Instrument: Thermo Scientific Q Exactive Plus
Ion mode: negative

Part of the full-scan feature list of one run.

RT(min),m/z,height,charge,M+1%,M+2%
7.34,603.3235,1.0e6,1,29,7
7.35,469.2670,1.0e5,1,22,-
7.36,217.1083,2.5e5,1,10,-
7.37,265.0720,8.9e4,1,15,-
7.38,146.9661,4.4e5,-,-,-
7.38,455.2514,9.9e4,1,26,-
7.39,316.1669,2.0e5,1,18,-
7.41,218.8174,1.3e5,-,-,-
7.41,220.8144,1.2e5,-,-,-
7.41,273.0442,9.1e4,-,-,-
7.42,116.9286,3.7e5,-,-,-
7.42,696.3662,3.1e5,1,29,8
7.42,431.1938,1.6e5,1,23,-
7.42,342.1019,9.8e4,-,-,-
7.43,146.9660,5.2e5,-,-,-
7.44,693.3552,4.4e5,1,32,9
7.45,540.3042,2.1e5,1,29,6
7.45,217.1447,1.8e5,1,12,-
7.45,425.0551,1.0e5,1,20,-
7.46,391.1401,1.2e5,1,22,-
7.47,204.0668,2.6e5,1,11,-
7.47,262.0701,2.5e5,2,24,-
7.47,354.1197,9.0e4,1,15,-
7.51,643.3100,3.5e5,1,36,8
7.51,381.1670,1.1e5,1,21,-
7.52,146.9661,4.7e5,-,-,-
7.52,178.9780,8.9e4,-,-,-
7.53,245.0934,7.5e5,1,13,-
7.54,647.3497,9.1e5,1,31,8
7.54,209.0457,8.7e4,1,11,-
7.56,317.1145,5.2e5,1,18,2
7.56,267.0513,2.1e5,1,13,-
7.57,116.9286,3.3e5,-,-,-
7.57,265.1196,1.8e5,1,17,-
7.57,441.0863,1.4e5,1,23,-
7.58,193.0507,2.4e5,1,12,-
7.60,257.1510,3.5e5,1,13,-
7.60,740.3925,3.0e5,1,36,11
7.60,317.1509,8.7e4,1,20,-
7.61,112.9856,8.5e5,-,-,-
7.62,218.8174,1.3e5,-,-,-
7.63,737.3818,4.1e5,1,36,10
7.63,186.1138,2.5e5,1,9,-
7.65,639.3039,1.1e5,-,-,-
7.66,447.2067,1.2e5,1,28,-
7.67,427.2339,3.5e5,1,23,3
7.68,146.9661,5.3e5,-,-,-
7.69,636.3729,4.8e5,1,34,8
7.70,297.0982,4.7e5,1,14,2
7.71,146.9660,5.4e5,-,-,-
7.71,455.1688,1.4e5,1,21,-
7.73,691.3758,7.7e5,1,33,9
7.74,303.1352,1.9e5,1,18,-
7.75,245.1395,5.5e5,1,14,-
7.76,441.0864,1.3e5,1,20,-
7.77,784.4417,2.6e5,1,38,10
7.77,160.0405,2.4e5,-,-,-
7.77,197.8081,1.3e5,-,-,-
7.77,218.8174,1.3e5,-,-,-
7.77,220.8144,1.3e5,-,-,-
7.77,387.0759,1.2e5,1,21,-
7.79,116.9286,3.5e5,-,-,-
7.79,514.2848,1.0e5,1,29,-
7.80,455.1688,1.1e5,1,27,-
7.81,319.1301,7.5e5,1,17,2
7.81,781.4305,3.7e5,1,40,12
7.82,259.1454,2.1e5,1,16,-
7.82,310.1299,9.4e4,1,14,-
7.83,422.1757,1.4e5,1,22,-
7.85,343.1400,3.3e5,1,19,3
7.88,530.2799,1.4e5,1,30,-
7.89,489.1996,2.1e5,1,28,-
7.89,445.1906,9.1e4,-,-,-
7.90,209.0458,2.1e5,1,12,-
7.92,735.4024,6.0e5,1,37,9
7.92,243.0777,5.1e5,1,14,-
7.92,561.2106,3.1e5,1,30,5
7.93,137.0245,1.0e6,-,-,-
7.93,447.2064,1.5e5,1,24,7
7.93,231.1240,9.4e4,-,-,-
7.93,317.1144,3.4e5,1,17,-
7.93,567.3149,2.5e5,1,31,-
7.94,305.1509,4.2e5,1,17,-
7.94,828.4689,2.6e5,1,37,10
7.94,90.1641,9.8e4,-,-,-
7.96,112.9856,9.9e5,-,-,-
7.96,245.5650,1.7e5,2,20,-
7.96,220.8144,1.6e5,-,-,-
7.96,422.1758,1.5e5,1,20,-
7.96,245.1396,1.3e5,1,13,-
7.96,146.9661,5.2e5,-,-,-
7.96,447.1773,1.3e5,-,-,-
7.97,310.1299,8.9e4,1,16,-
7.97,204.0667,8.8e4,1,11,-
7.98,825.4581,3.3e5,1,38,11
7.98,273.1247,9.1e4,1,18,-
8.01,146.9660,5.2e5,-,-,-
8.01,439.0706,1.4e5,1,20,-
8.02,269.1034,1.3e5,1,13,-
8.04,359.2078,6.1e5,1,20,3
8.04,237.0623,3.9e5,1,5,6
8.04,229.1447,1.1e5,1,13,-
8.05,112.9856,9.2e5,-,-,-
8.05,447.2060,9.3e4,-,-,-
8.06,341.1243,5.1e5,1,17,-
8.07,167.0715,4.4e5,1,10,-
8.07,389.1621,2.9e5,1,20,-
8.07,387.1301,1.6e5,1,19,-
8.07,423.0758,1.2e5,1,21,-
8.08,779.4510,6.2e5,1,35,10
8.08,146.9660,5.6e5,-,-,-
8.10,405.1768,2.7e5,1,21,-
8.10,95.0560,1.1e5,-,-,-
8.10,220.8144,1.0e5,-,-,-
8.10,872.5218,2.6e5,1,42,13
8.10,441.0863,1.0e5,1,20,-
8.12,445.1902,2.0e5,1,26,-
8.13,145.0871,4.2e5,1,8,-
8.13,359.1250,4.1e5,1,21,-
8.13,309.0440,2.3e5,1,19,5
8.13,451.1611,1.0e5,1,22,-
8.13,869.5105,3.5e5,1,38,11
8.15,319.1300,5.4e5,1,17,3
8.15,275.1404,1.3e5,1,19,-
8.16,389.0913,7.9e5,1,18,4
8.17,269.1509,2.0e5,1,15,-
8.20,146.9660,5.5e5,-,-,-
8.21,267.0875,9.4e4,-,-,-
8.22,528.2828,1.3e5,1,28,-
8.23,823.4784,6.1e5,1,37,11
8.23,116.9286,3.8e5,-,-,-
8.23,252.5727,2.7e5,2,24,-
8.23,181.9411,1.6e5,-,-,-
8.23,209.0795,1.1e5,-,-,-
8.24,487.1973,2.8e5,1,25,6
8.24,220.0980,2.3e5,1,12,-
8.24,218.8173,1.0e5,-,-,-
8.24,296.6170,9.2e4,2,33,-
8.25,916.5503,2.6e5,1,43,13
8.25,99.9479,1.2e5,-,-,-
8.25,991.5718,1.0e5,1,47,-
8.26,303.1351,6.8e5,1,16,-
8.27,259.1452,3.2e5,1,13,-
8.27,243.1238,2.7e5,1,13,-
8.27,828.4171,1.0e5,1,48,-
8.28,89.0245,7.4e5,-,-,-
8.28,137.0199,3.9e5,-,-,-
8.28,461.1851,3.1e5,1,29,-
8.28,361.1294,1.5e5,1,25,-
8.29,913.5391,3.5e5,1,43,13
8.30,529.3383,1.6e5,1,31,-
8.30,273.1709,8.8e4,-,-,-
8.31,112.9857,9.0e5,-,-,-
8.31,137.0763,1.1e5,-,-,-
8.31,437.0910,1.5e5,1,28,-
8.31,431.2110,1.1e5,1,25,-
8.32,355.1036,2.7e5,1,15,-
8.32,238.0776,2.3e5,-,-,-
8.33,203.1290,3.0e5,1,13,-
8.33,245.1395,2.1e5,1,13,-
8.34,89.0244,6.7e5,-,-,-
8.34,439.0704,1.4e5,1,18,-
8.35,385.1504,5.2e5,1,17,-
8.36,317.1143,1.8e5,1,17,-
8.36,327.1086,1.1e5,1,15,-
8.36,112.9856,1.0e6,1,2,-
8.37,220.8143,1.3e5,-,-,-
8.37,218.8172,1.3e5,-,-,-
8.38,146.9660,6.3e5,-,-,-
8.38,867.5310,4.6e5,1,43,18
8.38,372.1568,9.3e4,-,-,-
8.39,431.1558,3.3e5,1,19,-
8.39,960.5608,2.4e5,1,49,14
8.39,1035.6000,1.5e5,1,65,22
8.39,237.8865,1.3e5,-,-,-
8.39,104.8398,1.2e5,-,-,-
8.40,197.8080,1.7e5,-,-,-
8.40,195.8108,1.3e5,-,-,-
8.40,243.8993,1.1e5,-,-,-
8.41,445.1900,6.2e5,1,24,-
8.41,216.8771,1.1e5,-,-,-
8.41,197.0820,1.6e5,1,9,-
8.41,183.8485,9.4e4,-,-,-
8.42,112.9856,9.1e5,-,-,-
8.42,137.0184,9.0e5,1,11,-
8.42,236.9493,3.4e5,1,12,-
8.42,957.5495,2.8e5,-,-,-
8.42,137.0777,2.4e5,-,-,-
8.42,241.8992,2.0e5,-,-,-
8.42,226.9205,1.8e5,-,-,-
8.42,343.2125,8.9e4,-,-,-
8.44,219.9469,1.9e5,-,-,-
8.44,253.9394,1.7e5,-,-,-
8.44,316.9350,1.1e5,-,-,-
8.44,417.1588,4.8e5,1,22,-
8.44,328.9761,4.5e5,1,17,12
8.44,214.8802,3.3e5,-,-,-
8.44,263.8864,2.6e5,-,-,-
8.44,299.0142,2.1e5,1,17,-
8.44,277.9525,2.0e5,1,13,15
